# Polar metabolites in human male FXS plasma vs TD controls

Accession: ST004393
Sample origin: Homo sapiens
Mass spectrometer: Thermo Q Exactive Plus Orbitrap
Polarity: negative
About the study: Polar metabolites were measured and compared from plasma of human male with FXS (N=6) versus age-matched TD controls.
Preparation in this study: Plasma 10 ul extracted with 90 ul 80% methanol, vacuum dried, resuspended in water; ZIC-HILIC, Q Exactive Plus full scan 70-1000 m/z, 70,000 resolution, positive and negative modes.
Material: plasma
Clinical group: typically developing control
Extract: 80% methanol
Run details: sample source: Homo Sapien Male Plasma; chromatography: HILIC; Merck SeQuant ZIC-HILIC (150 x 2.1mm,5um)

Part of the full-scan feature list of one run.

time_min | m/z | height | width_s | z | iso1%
4.89 | 263.023 | 2.3e5 | 13 | 1 | 12
4.89 | 314.074 | 2.2e5 | 19 | - | -
4.91 | 173.046 | 4.2e5 | 37 | - | -
4.91 | 76.003 | 2.5e5 | 11 | - | -
4.91 | 139.006 | 2.1e5 | 79 | - | -
4.91 | 84.019 | 1.2e5 | 10 | - | -
4.91 | 97.003 | 1.1e5 | 10 | - | -
4.91 | 218.068 | 9.8e4 | 17 | - | -
4.91 | 189.041 | 9.4e4 | 14 | - | -
4.91 | 123.901 | 8.8e4 | 20 | - | -
4.91 | 178.072 | 7.8e4 | 11 | - | -
4.91 | 149.071 | 7.7e4 | 9 | - | -
4.94 | 197.045 | 1.5e5 | 16 | - | -
4.96 | 202.108 | 2.1e5 | 19 | - | -
4.96 | 137.071 | 9.0e4 | 7 | - | -
4.96 | 96.044 | 9.0e4 | 72 | - | -
4.96 | 154.086 | 8.3e4 | 37 | - | -
4.96 | 119.049 | 8.2e4 | 14 | - | -
4.96 | 187.098 | 7.7e4 | 6 | - | -
4.96 | 150.041 | 7.3e4 | 10 | - | -
4.96 | 164.034 | 7.1e4 | 16 | - | -
4.98 | 124.050 | 7.1e5 | 17 | - | -
4.98 | 108.019 | 5.5e5 | 13 | - | -
4.98 | 94.003 | 3.1e5 | 11 | - | -
4.98 | 96.008 | 3.0e5 | 13 | - | -
4.98 | 154.061 | 2.1e5 | 21 | - | -
4.98 | 153.030 | 1.5e5 | 33 | - | -
4.98 | 115.014 | 1.4e5 | 10 | - | -
4.98 | 104.024 | 1.4e5 | 10 | - | -
4.98 | 98.035 | 1.4e5 | 10 | - | -
4.98 | 293.144 | 1.4e5 | 20 | - | -
4.98 | 118.003 | 1.3e5 | 14 | - | -
4.98 | 140.045 | 1.2e5 | 10 | - | -
4.98 | 117.045 | 1.2e5 | 11 | - | -
4.98 | 172.051 | 1.1e5 | 6 | - | -
4.98 | 115.050 | 1.1e5 | 11 | - | -
4.98 | 94.976 | 1.0e5 | 21 | - | -
4.98 | 211.047 | 1.0e5 | 20 | - | -
4.98 | 137.046 | 1.0e5 | 14 | - | -
4.98 | 141.066 | 9.8e4 | 36 | - | -
